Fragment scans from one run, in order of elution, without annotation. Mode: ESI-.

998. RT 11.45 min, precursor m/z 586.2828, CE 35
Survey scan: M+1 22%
strong (>30%): 244.2383 568.3304
medium (5-30%): 567.4036 541.4597 542.4602 341.0094 569.3370 179.0457 556.2277
weak (<5%): 414.9779 455.2153 439.7084 200.1374 469.3624 457.4744 401.2064 221.1297 555.0349 550.4952 323.1121 302.0675 543.5238 341.9235 370.2437 470.3444 499.3925

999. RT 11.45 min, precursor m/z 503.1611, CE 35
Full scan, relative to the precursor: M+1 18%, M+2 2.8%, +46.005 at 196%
strong (>30%): 485.3670 459.3673 484.3181 323.1957 340.9589 472.3609
medium (5-30%): 383.2184 473.4463 441.0614 442.8113 355.3855 458.4485 179.0558 373.2256 478.7715 255.9496 486.2004 416.3265 327.2665 281.0044 221.1665
weak (<5%): 270.1907 441.7303 410.1990 369.2557 273.1830 419.4294 305.1376

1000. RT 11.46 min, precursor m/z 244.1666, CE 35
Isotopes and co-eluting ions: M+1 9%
strong (>30%): 200.1439 145.0620
medium (5-30%): 226.2078
weak (<5%): 114.9621

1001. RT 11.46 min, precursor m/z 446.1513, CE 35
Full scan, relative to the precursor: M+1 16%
strong (>30%): 401.2667 427.3089 415.3407 257.1671 428.3339 256.2352
medium (5-30%): 316.1812 416.3581 402.3022 340.8992 383.4631 330.3263 358.3363 384.3370 127.9245 315.3203 128.9591 313.1570 179.0142 331.1714 329.3776 429.2173 202.0988 232.2763
weak (<5%): 210.0058 403.3462 356.2814 371.2637

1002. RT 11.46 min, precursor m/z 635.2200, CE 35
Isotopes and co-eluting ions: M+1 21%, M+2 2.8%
strong (>30%): 503.2328 617.3453 605.2533 616.4631
medium (5-30%): 590.4789 341.1302 598.2061 472.8367 485.1758 575.5968 383.1785 442.8994 618.4219 530.5942 587.2673 591.3757 486.4907 334.3858 600.2938 471.3895 224.1093
weak (<5%): 388.2314 480.4769 546.7291 379.2761 353.1532 275.1336 389.2670

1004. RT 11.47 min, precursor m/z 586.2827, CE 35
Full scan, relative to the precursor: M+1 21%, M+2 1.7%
strong (>30%): 568.3611 567.2902 244.1597
medium (5-30%): 569.4003 556.4075 541.3405 542.4866 555.3817 437.2484 544.3810 524.2870 457.3158 550.5834 470.2958 499.2254 551.2559 357.2553 256.1983 456.3727
weak (<5%): 327.3317 538.3730 471.3748 200.1885 455.3997 496.3497 273.2615 439.4005 552.2258

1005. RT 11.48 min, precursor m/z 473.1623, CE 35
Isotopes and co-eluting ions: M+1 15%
strong (>30%): 443.4209 455.2576
medium (5-30%): 429.3779 428.3004 454.2844 341.1259 456.3991 442.3193 431.3624 326.3381 425.1447 178.9798 413.3575 438.2561
weak (<5%): 357.3310 323.1509 327.1783 344.2594 437.2990 427.2932 386.4268 384.3503 343.4253 221.1027 430.4348 282.3069 356.7169 424.2572

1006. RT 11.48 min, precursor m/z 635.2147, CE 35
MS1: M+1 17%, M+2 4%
strong (>30%): 605.2923 503.3196 617.3583 616.4091 442.9391
medium (5-30%): 590.3067 520.4282 480.2886 334.2300 591.5102 340.9525 379.2078 489.4379 415.2143 473.2585 560.2611 352.0239 599.3663 587.4702 618.5013 383.2102 467.2988 506.7159 186.1836 589.1516 626.1340
weak (<5%): 545.5303 600.6221

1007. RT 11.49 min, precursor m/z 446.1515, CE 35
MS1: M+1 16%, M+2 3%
strong (>30%): 341.0846 427.2836 428.3449 178.9898
medium (5-30%): 257.1506 256.2538 160.9938 323.2760 402.2596 415.4345 316.2784 221.0705 142.9663 401.4645 330.2874
weak (<5%): 209.1961 416.2570 411.4254 255.2029 300.9607 322.6736 386.3145 217.1552 384.3769 289.2045 280.8149 232.1249 317.1997

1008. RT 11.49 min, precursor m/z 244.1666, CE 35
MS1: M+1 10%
strong (>30%): 200.1554 145.0138
weak (<5%): 225.9877 115.0791 202.0925 227.0599

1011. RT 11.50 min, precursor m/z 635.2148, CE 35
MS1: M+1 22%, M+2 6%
strong (>30%): 616.4377 617.2707 605.4493
medium (5-30%): 604.7551 488.0847 503.3502 572.3865 530.5278 548.1653 390.3380 590.4916 591.4259 221.2382 599.4881 354.2778 618.2755 401.2663 334.3068 471.2725 505.1995 411.9551 374.2473 598.5170 592.3824 614.7839
weak (<5%): 398.2750 544.5473 580.3865

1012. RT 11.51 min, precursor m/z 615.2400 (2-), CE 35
strong (>30%): 597.4149 596.4130 584.7261
medium (5-30%): 572.4076 598.2210 499.3137 570.5266 273.1122 567.0784 266.8377 346.2693 360.3583 264.1259 518.2859 310.7384 585.5901 251.8937 477.3643 491.4756 253.1419 485.3927 241.1428 500.6058 480.2540 571.3243 384.3950 580.4661 527.6191

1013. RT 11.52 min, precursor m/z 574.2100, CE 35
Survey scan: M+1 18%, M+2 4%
strong (>30%): 556.3144
medium (5-30%): 555.3511 543.3915 232.2552 530.4011 525.2672
weak (<5%): 384.2220 544.6021 520.4672 370.2197 565.1151 513.4969 252.1901 538.4249 553.1304 512.3377 242.0620 356.1327 557.2408 244.2222 306.2024 526.2524 492.9326 265.0515 339.3447 388.3065 177.0999 445.3883

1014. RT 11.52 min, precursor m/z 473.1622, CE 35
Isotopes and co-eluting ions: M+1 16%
strong (>30%): 443.4333 455.2774
medium (5-30%): 454.2927 340.9806 429.3173 442.7641 425.0997 428.2860 456.3535 326.1921 344.0550 178.9267 437.3163 297.0534 358.1902
weak (<5%): 357.3553 197.1868 232.0993 198.1287 258.2787 372.4262 431.4805 145.0570 273.2242 359.3949 326.9697 411.2697 161.0666

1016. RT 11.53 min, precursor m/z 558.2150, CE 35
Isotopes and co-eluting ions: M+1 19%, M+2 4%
strong (>30%): 540.3978 539.4948 522.4173 513.4291
medium (5-30%): 548.8028 425.4094 514.3497 495.2914 523.1916 410.8239 541.4307 527.8229 354.3359 315.1107 341.1862 216.1074 412.3616 243.2626 452.2374 303.0928 381.2043 496.3957 365.3284 198.2300 355.4078 314.1917 393.7596 179.1883

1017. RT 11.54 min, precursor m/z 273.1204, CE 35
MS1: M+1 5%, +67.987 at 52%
strong (>30%): 126.9329 255.0879
medium (5-30%): 145.0391 256.1769 230.1039 238.1738 211.0851
weak (<5%): 127.9857 198.0670 108.9921 237.1866 212.1402 229.2234 231.0849 194.1630

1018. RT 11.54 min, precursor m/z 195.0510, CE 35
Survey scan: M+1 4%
strong (>30%): 128.9974 158.9849
medium (5-30%): 176.9361 110.9694 140.8963 98.8836 74.9354
weak (<5%): 86.9546

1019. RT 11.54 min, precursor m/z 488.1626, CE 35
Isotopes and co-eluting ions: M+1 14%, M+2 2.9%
strong (>30%): 470.3820 469.2244
medium (5-30%): 444.2767 443.5059 146.0536 452.3039 457.0233 284.1354 471.3232 329.3858
weak (<5%): 214.0485 425.6973 428.0899 369.2761 373.1985 382.0860 161.9924 359.2808 458.1095 453.4539 297.2298 303.1819 273.1711 280.2628 342.0346 360.2417 368.1806 341.2676

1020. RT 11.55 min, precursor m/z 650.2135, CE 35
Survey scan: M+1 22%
strong (>30%): 503.1195
medium (5-30%): 383.1946 442.9681 341.0163 632.3638 425.1738 412.8995 631.3165 517.2646 504.2734
weak (<5%): 485.0129 322.9111 605.7264 560.3726 308.3804 487.4105 221.1386 467.3322 444.0771 429.4060 399.1567 475.4687 554.4051 518.1898 251.1129 511.2763 426.2883 281.0510

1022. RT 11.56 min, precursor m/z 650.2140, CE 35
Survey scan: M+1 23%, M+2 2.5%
strong (>30%): 503.0703 341.0198 442.9058 383.2277
medium (5-30%): 632.3425 425.2247 517.2895 504.2357 631.2659 485.1688
weak (<5%): 613.6297 308.2373 473.3245 375.2729 560.2184 605.3492 280.9860 342.2496 263.1116 620.2536 487.5562 220.9738 544.1443

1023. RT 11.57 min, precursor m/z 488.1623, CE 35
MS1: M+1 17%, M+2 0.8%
strong (>30%): 469.3134 470.3596
medium (5-30%): 444.4076 146.0337 341.1905 443.7360
weak (<5%): 284.3445 359.3276 453.3777 353.2040 323.2244 342.2571 458.4269 373.3430 401.2109 242.0770 371.8134 260.1316 324.3485 426.3462 298.3323 427.9293 251.9190 214.2245 332.3914 446.4051 354.3800 145.0370

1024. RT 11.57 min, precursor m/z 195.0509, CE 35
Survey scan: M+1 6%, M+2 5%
strong (>30%): 128.9323 158.9442
medium (5-30%): 177.0237 110.9496 141.0143 98.9754 74.9249
weak (<5%): 84.9845 86.9184 71.0002

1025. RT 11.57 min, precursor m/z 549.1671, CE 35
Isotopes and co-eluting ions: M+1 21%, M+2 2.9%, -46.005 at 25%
strong (>30%): 533.4052 507.3582 506.2500 461.4188
medium (5-30%): 532.5019 361.4105 430.1333 409.2434 463.4933 300.2996 488.1223 426.0887 517.2986 251.1772 447.2042 534.6303 419.1306 395.4324 421.2858 491.0233 504.2722 247.2125 321.3124 515.3857 307.9358 359.2593 422.2367 477.6583

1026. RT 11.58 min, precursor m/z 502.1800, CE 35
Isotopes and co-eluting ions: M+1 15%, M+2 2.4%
strong (>30%): 483.3879 484.3308
medium (5-30%): 387.0476 355.2693 316.1349 457.3649 258.2550 458.1908 459.3914 223.9946 452.4182
weak (<5%): 250.9414 465.2279 372.0971 256.2085 492.7588 205.1383 387.6502 273.3427 257.2565 356.2868 146.0827 145.0910 467.5361 413.0083 259.2239 369.3542 427.4197

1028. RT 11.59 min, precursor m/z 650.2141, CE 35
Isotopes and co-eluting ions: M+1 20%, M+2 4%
strong (>30%): 503.1039 383.1565 341.1042 442.8610
medium (5-30%): 412.8259 632.3409 308.2169 484.9873 425.1135
weak (<5%): 631.3755 504.1374 221.0670 323.1287 517.4002 467.1305 472.9614 307.2899

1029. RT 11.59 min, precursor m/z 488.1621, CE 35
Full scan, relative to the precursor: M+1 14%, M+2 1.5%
strong (>30%): 469.3277 470.2474 145.9557
medium (5-30%): 444.3024 341.2110 453.4506 443.3098 458.3453
weak (<5%): 372.1795 178.8876 457.2999 355.4244 426.3222 373.3206 358.3383 323.2079 353.1386 324.1537 144.9668 241.9984 313.0453 387.3883 400.3358 223.9682 446.3046 359.2159 386.2540 451.2359

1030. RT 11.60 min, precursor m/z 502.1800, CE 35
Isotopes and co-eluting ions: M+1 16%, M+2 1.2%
strong (>30%): 484.4468 387.3253 373.2908
medium (5-30%): 458.4044 256.1824 386.1847 457.4098 440.3039 212.1871 368.2406 146.0908 414.0886 354.1616 454.4562 423.2714 254.1904
weak (<5%): 241.2760 471.4727 284.1407 472.4824 326.1213 466.4868 441.3655 317.2966 401.3723 184.0517 383.3756 338.3311

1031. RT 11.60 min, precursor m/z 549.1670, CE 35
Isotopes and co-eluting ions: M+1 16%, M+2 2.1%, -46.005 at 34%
strong (>30%): 461.4277 533.4355 324.0814 486.2048 355.3058 421.1428 532.5609
medium (5-30%): 541.3240 491.6006 303.0330 365.1785 378.3680 332.2818 509.3746 447.4852 460.4225 370.3339 429.3184 536.2741 224.9715 521.6255 252.2347 211.7844 419.2053 400.3411
weak (<5%): 507.1979

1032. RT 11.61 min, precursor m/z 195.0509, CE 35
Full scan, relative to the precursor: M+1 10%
strong (>30%): 128.9387 158.9515
medium (5-30%): 177.0429 111.0007 98.8799 74.9409 141.0355
weak (<5%): 84.8670 71.0023 86.9754

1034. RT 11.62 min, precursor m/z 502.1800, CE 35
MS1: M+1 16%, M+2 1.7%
strong (>30%): 484.3329 483.3243 387.2475 458.2306
medium (5-30%): 355.3918 145.9764 373.3130 471.3566 238.1651 241.1263 493.1848 386.2824 337.2015 277.0826 415.4065 256.2358 414.4555 411.0903 310.2849 345.2298 472.3117 256.9849 222.9595 369.3699 251.3099
weak (<5%): 324.1971 322.2399 312.3568

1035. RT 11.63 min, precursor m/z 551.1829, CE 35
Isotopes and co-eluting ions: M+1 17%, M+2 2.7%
strong (>30%): 506.0810 442.2270 460.1655 533.4412 463.4847 520.1561 327.2866 491.4739
medium (5-30%): 507.5441 447.4453 516.0101 310.2476 311.1380 422.1937 421.1570 413.3724 265.2461 304.9873 508.6850 250.0555 532.4597 405.0968

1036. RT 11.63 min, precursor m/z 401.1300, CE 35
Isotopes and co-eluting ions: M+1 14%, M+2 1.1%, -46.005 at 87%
strong (>30%): 355.1766
weak (<5%): 383.3018 371.4161 255.2022

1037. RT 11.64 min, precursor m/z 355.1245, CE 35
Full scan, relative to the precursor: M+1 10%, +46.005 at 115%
strong (>30%): 193.0404 179.0093 160.9773
medium (5-30%): 142.9266 323.1324 112.9904 125.0482 337.2321 263.1136 156.9815 119.0296
weak (<5%): 138.9526 175.0559 131.0101 124.0963 336.2972 310.1907 155.0228 319.1618 217.1006 141.0899 148.9985 172.8734 289.1823 142.0897 171.0126 158.9243 127.0734

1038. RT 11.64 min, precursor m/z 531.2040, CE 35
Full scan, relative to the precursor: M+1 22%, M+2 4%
strong (>30%): 512.2850 513.2511 486.4026
medium (5-30%): 384.3863 238.1392 487.3320 500.6572 366.2261 383.6852 469.0458 256.1124 367.2339 494.0602
weak (<5%): 501.5955 385.3402 255.2702 495.3110 514.3059 398.1546 238.8876 183.9505 230.2209 329.2902 400.8369 468.1207 444.3961 485.1235 189.0126

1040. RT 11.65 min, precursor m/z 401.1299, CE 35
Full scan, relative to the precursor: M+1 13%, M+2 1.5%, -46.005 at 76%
strong (>30%): 355.1769
weak (<5%): 383.3380 371.3270

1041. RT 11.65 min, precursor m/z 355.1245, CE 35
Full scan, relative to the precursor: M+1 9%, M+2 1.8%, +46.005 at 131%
strong (>30%): 192.9950 178.9076 160.9116
medium (5-30%): 112.9581 142.8911 337.2268 118.8949 323.2028 263.1092 124.9364 156.9952 310.2916 130.9558 155.1028 138.9066
weak (<5%): 148.9612 140.9896 159.0187 324.3135 336.0786 126.9725 174.9460 319.1310 289.2131 122.8889 142.0268 311.1244 100.9030

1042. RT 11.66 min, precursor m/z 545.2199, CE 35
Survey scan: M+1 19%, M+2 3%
strong (>30%): 526.3862 514.5741 527.2714 383.2603 501.4252 500.5110 415.3818 256.2347 381.3836
medium (5-30%): 443.2271 515.2798 453.3927 341.1901 485.3439 444.3402 466.6891 430.4896 214.9607 354.9565 311.9427 369.3763 509.3864 460.2676 422.9897 439.4253 238.1718 431.2524 365.2651

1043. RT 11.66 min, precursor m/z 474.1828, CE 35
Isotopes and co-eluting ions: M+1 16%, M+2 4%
strong (>30%): 455.2595 456.2522 443.4921
medium (5-30%): 354.9249 309.0916 429.3752 457.3163 444.4435 438.3205 327.1688 314.2747
weak (<5%): 297.1949 439.1014 426.8071 237.8888 181.0542 161.0692 345.3442 359.3926 311.3219 182.1851 244.2891 200.1080 381.2872 282.2720 310.2301 184.1535 430.1790

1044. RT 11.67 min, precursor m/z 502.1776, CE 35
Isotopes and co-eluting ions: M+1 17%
strong (>30%): 485.2488 484.4569 341.1067
medium (5-30%): 388.2322 323.0860 441.5157 459.3840 178.9090 383.1800 458.3678 473.4864 370.0899 160.9883 468.3626
weak (<5%): 305.2093 424.4524 415.8775 373.3723 241.9679 144.8913 494.0224 467.1555 357.3023 356.2436 449.3033 414.1605 440.4319 355.2997

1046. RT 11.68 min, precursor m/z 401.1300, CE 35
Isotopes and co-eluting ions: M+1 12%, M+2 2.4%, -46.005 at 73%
strong (>30%): 355.2318
weak (<5%): 383.2582

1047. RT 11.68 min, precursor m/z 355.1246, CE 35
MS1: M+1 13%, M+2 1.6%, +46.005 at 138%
strong (>30%): 193.0805 178.9246 161.0299
medium (5-30%): 142.9568 112.9627 337.2568 119.0151 310.2700 323.2119 124.9996 263.1254 156.9333 130.9917 126.9013 154.8827
weak (<5%): 252.9554 174.9789 235.2087 319.2091 138.9584 141.9508 170.9774 100.9285 122.9421 140.9068 289.2104 280.3164 108.9888

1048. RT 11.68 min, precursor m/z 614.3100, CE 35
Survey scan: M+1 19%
strong (>30%): 258.1945
medium (5-30%): 596.3566
weak (<5%): 570.3790 595.3081 579.3100 272.1584

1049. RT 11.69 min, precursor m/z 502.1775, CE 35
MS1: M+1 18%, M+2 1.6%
strong (>30%): 485.3054 341.0313 383.2643 484.4373 323.2240 472.1897
medium (5-30%): 179.0826 387.2948 443.0088 459.2882 373.4209 240.9192 440.3544 413.3287 443.7277 304.9924 221.0083
weak (<5%): 428.2483 441.3070 415.9509 384.2197 356.4029 238.2010 472.9259 146.0233 449.3012 388.2315 355.2426

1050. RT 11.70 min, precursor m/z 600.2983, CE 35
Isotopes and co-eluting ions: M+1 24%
strong (>30%): 258.2516 582.4930 470.4033
medium (5-30%): 556.3496 564.4718 558.2656 581.5513 555.5667 590.7482 569.5145 424.9393 471.8344 540.3369 397.4595 257.1837 485.4308 484.4429 455.4579 565.5490 554.5060
weak (<5%): 552.4847 411.3665 469.2675 220.9812 348.2457 500.0944 372.4272 324.1856

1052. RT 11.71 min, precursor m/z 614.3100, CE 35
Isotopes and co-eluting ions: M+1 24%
strong (>30%): 258.2051
medium (5-30%): 596.4366
weak (<5%): 214.2648 579.3154 595.5753 570.3808

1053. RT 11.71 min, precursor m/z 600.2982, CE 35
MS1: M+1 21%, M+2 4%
strong (>30%): 258.1851
medium (5-30%): 582.3653
weak (<5%): 244.2328 214.1804 581.3846 590.5747 178.9276 556.4809 340.8770 501.4418 469.3643

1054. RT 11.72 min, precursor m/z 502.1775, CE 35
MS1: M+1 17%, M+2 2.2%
strong (>30%): 485.3116 484.2554 341.0983 323.1115
medium (5-30%): 179.0207 442.9478 383.1153 412.8897 458.5196 387.3981 388.2335 473.3653 161.1855 441.4483 440.5131 416.4299 256.2570 397.4863 221.1196 468.2552 280.8384 472.3620 305.2481 373.2547 414.1805 369.4541 459.4995 415.4284

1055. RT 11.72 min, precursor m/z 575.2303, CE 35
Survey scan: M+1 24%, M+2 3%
strong (>30%): 556.3132
medium (5-30%): 557.3854 530.3419 531.4042
weak (<5%): 544.5195 545.3527 353.0096 428.1132 512.3926 513.2839 299.3199 527.3123 335.0726 488.2727 538.4164 539.3808 257.2015 494.9011 353.7123 254.0426

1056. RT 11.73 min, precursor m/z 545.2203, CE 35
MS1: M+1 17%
strong (>30%): 527.3196 526.3405 500.3106
medium (5-30%): 501.3904 202.1450 509.2910 429.6653 510.3939 514.3313 356.0551 443.3168 365.2856 430.4578
weak (<5%): 412.6622 425.5059 189.0960 444.4356 515.3845 355.2057 327.3599 371.1481 483.3534 185.1096 416.1891 411.1016 359.1772 458.5102 470.3457

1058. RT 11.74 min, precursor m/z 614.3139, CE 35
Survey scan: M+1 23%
strong (>30%): 258.1928
weak (<5%): 596.4918 595.8618

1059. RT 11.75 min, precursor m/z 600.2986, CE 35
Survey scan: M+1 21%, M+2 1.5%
strong (>30%): 258.1556
weak (<5%): 244.2347 582.3445 221.0352 341.0453 581.3082 470.3567

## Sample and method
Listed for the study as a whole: food metagenome, blank sample
MS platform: LTQ-FT (Thermo Fisher Scientific)
This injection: organism: food metagenome; food: Natto
Study: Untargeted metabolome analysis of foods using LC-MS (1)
